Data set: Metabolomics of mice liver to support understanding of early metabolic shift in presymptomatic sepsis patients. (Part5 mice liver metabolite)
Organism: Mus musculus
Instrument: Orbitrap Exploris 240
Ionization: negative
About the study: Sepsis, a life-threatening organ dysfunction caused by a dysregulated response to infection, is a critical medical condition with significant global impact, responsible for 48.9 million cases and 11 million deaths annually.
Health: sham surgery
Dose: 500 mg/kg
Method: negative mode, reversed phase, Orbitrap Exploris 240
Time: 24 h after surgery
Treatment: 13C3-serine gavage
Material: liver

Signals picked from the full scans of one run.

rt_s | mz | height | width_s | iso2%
773 | 598.854 | 3.6e4 | 29 | -
774 | 102.933 | 6.6e4 | 12 | -
774 | 131.944 | 4.0e4 | 11 | -
774 | 166.994 | 4.0e4 | 24 | -
774 | 610.810 | 3.9e4 | 9 | -
775 | 227.901 | 4.5e4 | 144 | -
775 | 219.951 | 1.3e5 | 10 | -
775 | 228.898 | 3.6e4 | 7 | -
776 | 624.755 | 4.1e4 | 12 | -
777 | 350.858 | 4.2e4 | 12 | -
778 | 101.981 | 4.5e4 | 53 | -
778 | 793.690 | 4.4e4 | 49 | -
779 | 850.561 | 1.2e5 | 69 | -
779 | 790.698 | 4.2e4 | 5 | -
779 | 624.707 | 3.8e4 | 11 | -
779 | 582.881 | 3.8e4 | 28 | -
779 | 302.874 | 4.2e4 | 13 | -
779 | 503.156 | 3.8e4 | 6 | -
779 | 535.168 | 3.8e4 | 4 | -
779 | 546.195 | 3.6e4 | 5 | -
780 | 474.193 | 1.4e5 | 8 | -
780 | 766.054 | 1.2e5 | 7 | -
780 | 102.934 | 8.5e4 | 30 | -
780 | 526.137 | 5.4e4 | 6 | -
780 | 117.000 | 4.8e4 | 8 | -
780 | 123.911 | 4.0e4 | 24 | -
780 | 532.151 | 3.9e4 | 3 | -
781 | 477.141 | 1.2e5 | 6 | -
781 | 536.166 | 8.3e4 | 7 | -
781 | 487.170 | 7.9e4 | 7 | -
781 | 490.112 | 5.1e4 | 6 | -
781 | 528.134 | 3.7e4 | 5 | -
781 | 200.859 | 2.4e5 | 4 | -
781 | 212.911 | 1.6e5 | 3 | -
781 | 219.951 | 1.3e5 | 19 | -
781 | 183.856 | 1.2e5 | 3 | -
781 | 500.784 | 5.7e4 | 11 | -
781 | 171.947 | 5.6e4 | 40 | -
781 | 756.025 | 5.1e4 | 6 | -
781 | 597.790 | 4.4e4 | 7 | -
781 | 620.122 | 4.1e4 | 5 | -
781 | 542.180 | 4.0e4 | 5 | -
781 | 458.129 | 3.7e4 | 5 | -
781 | 251.915 | 3.6e4 | 10 | -
781 | 553.876 | 3.6e4 | 5 | -
782 | 429.267 | 6.0e4 | 6 | -
782 | 479.138 | 5.8e4 | 5 | -
782 | 414.851 | 3.8e4 | 38 | -
782 | 372.901 | 4.0e4 | 33 | -
782 | 266.896 | 3.6e4 | 34 | -
784 | 256.867 | 3.8e4 | 34 | -
784 | 199.887 | 4.0e4 | 20 | -
784 | 231.871 | 3.9e4 | 37 | -
786 | 290.890 | 4.2e4 | 8 | -
786 | 582.881 | 3.7e4 | 16 | -
786 | 201.866 | 5.3e4 | 7 | -
786 | 165.894 | 4.1e4 | 22 | -
786 | 131.944 | 3.6e4 | 7 | -
787 | 308.864 | 4.0e4 | 21 | -
788 | 669.749 | 3.8e4 | 17 | -
789 | 346.864 | 4.7e4 | 91 | -
790 | 191.932 | 5.2e4 | 30 | -
790 | 437.814 | 3.7e4 | 5 | -
790 | 367.877 | 3.6e4 | 22 | -
790 | 297.925 | 3.6e4 | 37 | -
790 | 527.808 | 4.0e4 | 45 | -
790 | 340.203 | 3.8e4 | 12 | -
791 | 611.717 | 4.8e4 | 72 | -
791 | 233.890 | 4.1e4 | 16 | -
792 | 754.741 | 4.9e4 | 11 | -
793 | 214.880 | 3.9e4 | 12 | -
794 | 184.890 | 3.7e4 | 36 | -
794 | 553.877 | 3.7e4 | 6 | -
794 | 154.974 | 3.6e4 | 19 | -
795 | 156.895 | 4.0e4 | 5 | -
796 | 200.859 | 1.0e5 | 3 | -
796 | 241.914 | 7.8e4 | 3 | -
796 | 201.867 | 5.0e4 | 7 | -
796 | 358.841 | 4.5e4 | 80 | -
796 | 199.851 | 4.2e4 | 3 | -
796 | 235.827 | 3.9e4 | 5 | -
796 | 175.962 | 6.2e4 | 32 | -
796 | 561.866 | 3.7e4 | 5 | -
797 | 550.799 | 5.1e4 | 55 | -
797 | 610.810 | 4.1e4 | 5 | -
798 | 168.836 | 4.0e4 | 7 | -
798 | 679.705 | 3.8e4 | 7 | -
798 | 342.825 | 3.6e4 | 4 | -
799 | 219.951 | 1.2e5 | 16 | -
800 | 228.897 | 3.8e4 | 22 | -
801 | 302.874 | 4.5e4 | 75 | -
802 | 216.870 | 3.9e4 | 43 | -
804 | 121.923 | 4.6e4 | 76 | -
804 | 455.787 | 3.9e4 | 4 | -
804 | 407.879 | 3.6e4 | 30 | -
805 | 100.953 | 4.0e4 | 36 | -
806 | 223.901 | 1.4e5 | 17 | -
806 | 235.827 | 4.1e4 | 4 | -
806 | 174.952 | 3.8e4 | 53 | -
806 | 790.696 | 3.9e4 | 11 | -
806 | 452.923 | 3.7e4 | 49 | -
807 | 393.894 | 5.1e4 | 70 | -
808 | 102.934 | 8.3e4 | 30 | -
808 | 175.961 | 5.7e4 | 6 | -
808 | 597.790 | 3.7e4 | 5 | -
808 | 654.721 | 3.6e4 | 17 | -
809 | 624.707 | 4.3e4 | 28 | -
809 | 308.863 | 3.8e4 | 7 | -
809 | 193.839 | 3.7e4 | 31 | -
810 | 463.890 | 4.0e4 | 71 | -
810 | 256.868 | 3.9e4 | 16 | -
812 | 304.915 | 5.0e4 | 7 | -
812 | 257.920 | 4.0e4 | 51 | -
813 | 212.921 | 4.7e4 | 10 | -
813 | 454.135 | 4.1e4 | 5 | -
813 | 204.974 | 3.6e4 | 3 | -
815 | 488.780 | 3.7e4 | 11 | -
815 | 518.831 | 3.9e4 | 60 | -
816 | 271.874 | 4.2e4 | 54 | -
817 | 224.909 | 3.9e4 | 23 | -
817 | 624.755 | 3.9e4 | 10 | -
817 | 318.799 | 3.7e4 | 21 | -
818 | 262.858 | 2.6e5 | 3 | -
818 | 219.951 | 2.6e5 | 8 | -
818 | 201.867 | 2.2e5 | 5 | -
818 | 259.872 | 2.2e5 | 4 | -
818 | 83.931 | 2.1e5 | 3 | -
818 | 597.790 | 1.8e5 | 2 | -
818 | 498.785 | 1.7e5 | 3 | -
818 | 143.952 | 1.7e5 | 3 | -
818 | 241.914 | 1.6e5 | 5 | -
818 | 147.947 | 1.6e5 | 3 | -
818 | 561.865 | 1.6e5 | 3 | -
818 | 127.942 | 1.4e5 | 3 | -
818 | 184.856 | 1.2e5 | 4 | -
818 | 406.862 | 1.2e5 | 3 | -
818 | 175.962 | 1.1e5 | 4 | -
818 | 207.931 | 1.1e5 | 5 | -
818 | 231.871 | 9.4e4 | 5 | -
818 | 583.812 | 8.9e4 | 7 | -
818 | 174.926 | 8.8e4 | 3 | -
818 | 176.949 | 8.5e4 | 5 | -
818 | 342.825 | 7.4e4 | 5 | -
818 | 197.924 | 6.4e4 | 6 | -
818 | 312.837 | 6.0e4 | 7 | -
818 | 482.811 | 5.7e4 | 32 | -
818 | 147.935 | 5.7e4 | 15 | -
818 | 178.961 | 5.4e4 | 13 | -
818 | 418.846 | 5.1e4 | 18 | -
818 | 432.182 | 4.5e4 | 3 | -
818 | 451.808 | 4.3e4 | 24 | -
818 | 526.810 | 4.2e4 | 10 | -
819 | 184.890 | 4.0e4 | 12 | -
820 | 353.849 | 6.4e4 | 45 | -
820 | 166.994 | 4.6e4 | 7 | -
820 | 754.740 | 4.3e4 | 59 | -
820 | 250.884 | 3.7e4 | 34 | -
821 | 357.922 | 3.8e4 | 32 | -
821 | 544.819 | 3.7e4 | 23 | -
822 | 157.863 | 4.5e4 | 36 | -
824 | 219.951 | 1.1e5 | 7 | -
824 | 218.952 | 3.9e4 | 9 | -
825 | 304.915 | 4.6e4 | 4 | -
825 | 187.889 | 4.3e4 | 133 | -
826 | 162.934 | 4.8e4 | 72 | -
826 | 260.902 | 3.8e4 | 10 | -
826 | 372.901 | 3.7e4 | 17 | -
827 | 462.878 | 6.5e4 | 12 | -
827 | 212.921 | 5.1e4 | 35 | -
827 | 654.806 | 4.9e4 | 89 | -
827 | 672.780 | 3.9e4 | 42 | -
827 | 228.897 | 3.8e4 | 6 | -
827 | 483.792 | 3.8e4 | 10 | -
827 | 417.849 | 3.6e4 | 12 | -
828 | 582.881 | 4.1e4 | 19 | -
828 | 474.781 | 3.9e4 | 11 | -
829 | 325.907 | 3.8e4 | 20 | -
829 | 219.951 | 1.3e5 | 5 | -
829 | 233.890 | 4.4e4 | 88 | -
830 | 235.933 | 4.5e4 | 5 | -
830 | 339.807 | 4.5e4 | 56 | -
830 | 246.908 | 4.2e4 | 11 | -
830 | 556.720 | 4.2e4 | 35 | -
830 | 619.767 | 4.0e4 | 38 | -
831 | 223.902 | 1.4e5 | 20 | -
831 | 644.851 | 3.7e4 | 7 | -
831 | 463.890 | 4.2e4 | 10 | -
831 | 199.887 | 3.6e4 | 28 | -
833 | 498.850 | 3.8e4 | 20 | -
833 | 306.924 | 3.8e4 | 7 | -
833 | 124.891 | 4.8e4 | 22 | -
833 | 367.877 | 3.8e4 | 35 | -
834 | 622.761 | 4.8e4 | 112 | -
834 | 550.799 | 3.9e4 | 9 | -
835 | 426.829 | 4.3e4 | 31 | -
835 | 464.164 | 3.6e4 | 20 | -
835 | 123.911 | 3.7e4 | 4 | -
836 | 793.690 | 4.9e4 | 47 | -
836 | 236.879 | 4.0e4 | 8 | -
837 | 171.947 | 4.2e4 | 10 | -
